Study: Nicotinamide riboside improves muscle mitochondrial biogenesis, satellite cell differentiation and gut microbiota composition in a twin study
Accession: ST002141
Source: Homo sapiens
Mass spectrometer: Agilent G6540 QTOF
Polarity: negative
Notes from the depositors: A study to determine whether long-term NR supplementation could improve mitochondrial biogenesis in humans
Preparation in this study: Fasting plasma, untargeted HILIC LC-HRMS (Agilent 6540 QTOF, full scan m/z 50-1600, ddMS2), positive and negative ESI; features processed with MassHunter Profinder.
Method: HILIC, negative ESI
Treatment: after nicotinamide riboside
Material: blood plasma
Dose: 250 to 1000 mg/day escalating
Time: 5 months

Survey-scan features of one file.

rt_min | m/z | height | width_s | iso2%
4.19 | 613.003 | 1.0e3 | 26 | -
4.19 | 468.998 | 1.0e3 | 11 | -
4.19 | 346.994 | 9.9e2 | 9 | -
4.19 | 338.996 | 9.8e2 | 12 | -
4.19 | 681.000 | 9.5e2 | 36 | -
4.19 | 412.999 | 9.5e2 | 15 | -
4.19 | 743.004 | 8.2e2 | 21 | -
4.20 | 682.999 | 1.1e3 | 10 | -
4.20 | 334.992 | 1.1e3 | 13 | -
4.20 | 785.003 | 9.7e2 | 19 | -
4.20 | 341.000 | 9.3e2 | 12 | -
4.20 | 497.000 | 9.0e2 | 19 | -
4.20 | 675.000 | 8.8e2 | 27 | -
4.20 | 811.002 | 8.2e2 | 24 | -
4.20 | 865.006 | 8.2e2 | 15 | -
4.21 | 462.996 | 1.1e3 | 34 | -
4.21 | 829.004 | 1.0e3 | 26 | -
4.21 | 352.991 | 1.0e3 | 28 | -
4.21 | 530.998 | 9.7e2 | 15 | -
4.21 | 252.991 | 9.6e2 | 5 | -
4.21 | 638.997 | 8.9e2 | 28 | -
4.21 | 404.993 | 8.8e2 | 13 | -
4.21 | 695.009 | 8.1e2 | 10 | -
4.21 | 821.008 | 8.1e2 | 13 | -
4.22 | 546.994 | 1.1e3 | 13 | -
4.22 | 637.005 | 9.6e2 | 30 | -
4.22 | 781.006 | 9.6e2 | 18 | -
4.22 | 649.003 | 9.5e2 | 45 | -
4.22 | 673.001 | 9.3e2 | 22 | -
4.22 | 642.999 | 9.1e2 | 26 | -
4.22 | 722.999 | 9.0e2 | 18 | -
4.22 | 789.008 | 8.2e2 | 20 | -
4.22 | 794.997 | 8.2e2 | 13 | -
4.23 | 466.996 | 1.2e3 | 10 | -
4.23 | 488.997 | 1.2e3 | 13 | -
4.23 | 487.004 | 1.1e3 | 5 | -
4.23 | 330.987 | 1.0e3 | 7 | -
4.23 | 412.993 | 1.0e3 | 6 | -
4.23 | 432.996 | 1.0e3 | 18 | -
4.23 | 523.002 | 9.6e2 | 5 | -
4.23 | 379.001 | 9.6e2 | 7 | -
4.23 | 422.999 | 9.4e2 | 18 | -
4.23 | 599.005 | 9.3e2 | 10 | -
4.23 | 679.007 | 9.2e2 | 10 | -
4.23 | 557.002 | 9.0e2 | 18 | -
4.23 | 364.993 | 8.7e2 | 18 | -
4.23 | 645.000 | 8.2e2 | 8 | -
4.23 | 577.000 | 8.0e2 | 13 | -
4.24 | 473.001 | 1.2e3 | 4 | -
4.24 | 484.996 | 1.1e3 | 30 | -
4.24 | 677.004 | 9.3e2 | 15 | -
4.24 | 713.000 | 9.2e2 | 22 | -
4.24 | 646.996 | 9.0e2 | 16 | -
4.24 | 414.994 | 8.7e2 | 12 | -
4.24 | 511.000 | 8.6e2 | 18 | -
4.24 | 847.009 | 8.6e2 | 33 | -
4.24 | 693.002 | 8.5e2 | 32 | -
4.25 | 558.991 | 9.0e2 | 7 | -
4.25 | 456.996 | 8.3e2 | 12 | -
4.25 | 729.000 | 8.1e2 | 20 | -
4.26 | 482.997 | 1.0e3 | 15 | -
4.26 | 396.994 | 9.5e2 | 4 | -
4.26 | 579.000 | 9.1e2 | 24 | -
4.26 | 516.992 | 8.9e2 | 8 | -
4.26 | 540.999 | 8.7e2 | 20 | -
4.27 | 440.992 | 9.5e2 | 9 | -
4.28 | 522.996 | 1.1e3 | 27 | -
4.28 | 584.996 | 1.0e3 | 7 | -
4.28 | 391.000 | 9.9e2 | 6 | -
4.28 | 690.998 | 9.3e2 | 20 | -
4.28 | 430.989 | 8.9e2 | 10 | -
4.28 | 524.992 | 8.6e2 | 4 | -
4.28 | 464.994 | 8.4e2 | 7 | -
4.29 | 634.984 | 8.4e2 | 4 | -
4.30 | 314.992 | 1.0e3 | 17 | -
4.30 | 537.003 | 1.0e3 | 3 | -
4.30 | 777.006 | 8.2e2 | 31 | -
4.30 | 627.001 | 8.1e2 | 32 | -
4.30 | 774.996 | 8.1e2 | 3 | -
4.31 | 382.997 | 1.1e3 | 29 | -
4.31 | 486.994 | 8.6e2 | 5 | -
4.31 | 544.997 | 8.5e2 | 15 | -
4.31 | 600.993 | 8.1e2 | 4 | -
4.31 | 436.992 | 8.0e2 | 7 | -
4.31 | 791.002 | 7.8e2 | 16 | -
4.32 | 492.996 | 9.1e2 | 23 | -
4.32 | 671.006 | 8.9e2 | 9 | -
4.32 | 742.999 | 8.2e2 | 17 | -
4.32 | 797.006 | 8.0e2 | 30 | -
4.32 | 803.007 | 7.9e2 | 26 | -
4.33 | 300.992 | 1.2e3 | 9 | -
4.33 | 230.988 | 1.1e3 | 19 | -
4.34 | 682.991 | 9.7e2 | 8 | -
4.34 | 536.994 | 9.0e2 | 5 | -
4.34 | 859.005 | 8.4e2 | 12 | -
4.35 | 694.993 | 9.6e2 | 13 | -
4.35 | 575.000 | 8.6e2 | 20 | -
4.35 | 286.991 | 8.5e2 | 15 | -
4.36 | 593.001 | 8.6e2 | 28 | -
4.36 | 644.986 | 8.5e2 | 4 | -
4.36 | 262.994 | 7.8e2 | 21 | -
4.37 | 268.988 | 1.2e3 | 34 | -
4.37 | 466.997 | 9.1e2 | 12 | -
4.37 | 630.997 | 9.1e2 | 10 | -
4.37 | 274.992 | 8.7e2 | 9 | -
4.37 | 412.989 | 8.7e2 | 3 | -
4.37 | 737.008 | 8.5e2 | 26 | -
4.37 | 438.998 | 8.3e2 | 10 | -
4.38 | 657.000 | 1.1e3 | 26 | -
4.38 | 739.006 | 8.9e2 | 43 | -
4.38 | 514.998 | 8.2e2 | 10 | -
4.38 | 278.991 | 7.9e2 | 4 | -
4.38 | 634.999 | 7.9e2 | 15 | -
4.39 | 621.005 | 1.0e3 | 4 | -
4.39 | 721.003 | 8.9e2 | 19 | -
4.39 | 582.990 | 8.9e2 | 7 | -
4.39 | 392.991 | 8.7e2 | 9 | -
4.39 | 362.994 | 8.6e2 | 4 | -
4.40 | 408.994 | 1.1e3 | 22 | -
4.40 | 446.996 | 1.0e3 | 16 | -
4.40 | 388.994 | 9.3e2 | 18 | -
4.40 | 611.002 | 9.3e2 | 12 | -
4.40 | 298.996 | 8.8e2 | 15 | -
4.40 | 410.996 | 8.4e2 | 12 | -
4.40 | 625.003 | 7.9e2 | 8 | -
4.40 | 688.999 | 7.8e2 | 12 | -
4.41 | 390.996 | 1.2e3 | 17 | -
4.41 | 543.001 | 1.1e3 | 15 | -
4.41 | 226.994 | 1.1e3 | 21 | -
4.41 | 406.995 | 1.1e3 | 26 | -
4.41 | 529.001 | 1.1e3 | 9 | -
4.41 | 550.997 | 9.9e2 | 14 | -
4.41 | 448.992 | 9.3e2 | 6 | -
4.41 | 130.993 | 9.3e2 | 55 | -
4.41 | 480.994 | 9.2e2 | 16 | -
4.41 | 699.000 | 9.0e2 | 13 | -
4.41 | 537.001 | 8.7e2 | 12 | -
4.41 | 520.993 | 8.5e2 | 10 | -
4.41 | 696.996 | 8.5e2 | 9 | -
4.41 | 296.997 | 8.1e2 | 14 | -
4.41 | 901.001 | 7.9e2 | 10 | -
4.41 | 855.004 | 7.9e2 | 48 | -
4.41 | 570.988 | 7.8e2 | 4 | -
4.42 | 526.997 | 1.2e3 | 34 | -
4.42 | 464.992 | 1.1e3 | 4 | -
4.42 | 252.990 | 1.1e3 | 11 | -
4.42 | 418.995 | 9.6e2 | 13 | -
4.42 | 644.999 | 9.4e2 | 6 | -
4.42 | 340.995 | 8.8e2 | 4 | -
4.42 | 821.009 | 8.6e2 | 11 | -
4.42 | 558.998 | 8.6e2 | 12 | -
4.42 | 837.011 | 8.4e2 | 7 | -
4.42 | 300.996 | 8.4e2 | 5 | -
4.42 | 647.007 | 8.0e2 | 5 | -
4.42 | 747.006 | 8.0e2 | 21 | -
4.43 | 350.992 | 1.2e3 | 21 | -
4.43 | 416.997 | 1.1e3 | 14 | -
4.43 | 368.990 | 1.1e3 | 17 | -
4.43 | 394.990 | 1.0e3 | 12 | -
4.43 | 396.993 | 9.9e2 | 5 | -
4.43 | 487.000 | 9.1e2 | 8 | -
4.43 | 336.990 | 9.1e2 | 12 | -
4.43 | 619.008 | 9.0e2 | 7 | -
4.43 | 418.989 | 9.0e2 | 6 | -
4.43 | 472.996 | 9.0e2 | 18 | -
4.43 | 272.996 | 8.9e2 | 12 | -
4.43 | 442.996 | 8.7e2 | 11 | -
4.43 | 638.999 | 8.6e2 | 9 | -
4.43 | 567.001 | 8.1e2 | 13 | -
4.44 | 402.991 | 1.1e3 | 8 | -
4.44 | 516.997 | 1.0e3 | 17 | -
4.44 | 420.994 | 9.0e2 | 7 | -
4.44 | 759.008 | 8.9e2 | 9 | -
4.44 | 590.995 | 8.8e2 | 12 | -
4.44 | 256.987 | 8.7e2 | 13 | -
4.44 | 370.996 | 8.5e2 | 10 | -
4.44 | 499.001 | 8.4e2 | 6 | -
4.44 | 775.009 | 8.2e2 | 13 | -
4.45 | 434.990 | 1.1e3 | 8 | -
4.45 | 560.995 | 9.9e2 | 6 | -
4.45 | 426.994 | 9.9e2 | 8 | -
4.45 | 242.989 | 9.8e2 | 11 | -
4.45 | 813.003 | 9.4e2 | 65 | -
4.45 | 549.000 | 9.1e2 | 21 | -
4.45 | 531.003 | 9.0e2 | 6 | -
4.45 | 755.006 | 8.0e2 | 7 | -
4.46 | 386.992 | 1.1e3 | 20 | -
4.46 | 400.992 | 1.1e3 | 11 | -
4.46 | 433.001 | 1.1e3 | 9 | -
4.46 | 284.999 | 1.0e3 | 6 | -
4.46 | 749.006 | 9.0e2 | 13 | -
4.46 | 534.997 | 8.6e2 | 13 | -
4.46 | 180.990 | 8.4e2 | 15 | -
4.47 | 470.992 | 1.2e3 | 6 | -
4.47 | 572.999 | 9.6e2 | 15 | -
4.47 | 584.993 | 9.2e2 | 7 | -
4.47 | 118.993 | 8.3e2 | 51 | -
4.47 | 352.992 | 8.2e2 | 7 | -
4.47 | 378.996 | 8.0e2 | 15 | -
4.48 | 415.000 | 9.2e2 | 14 | -
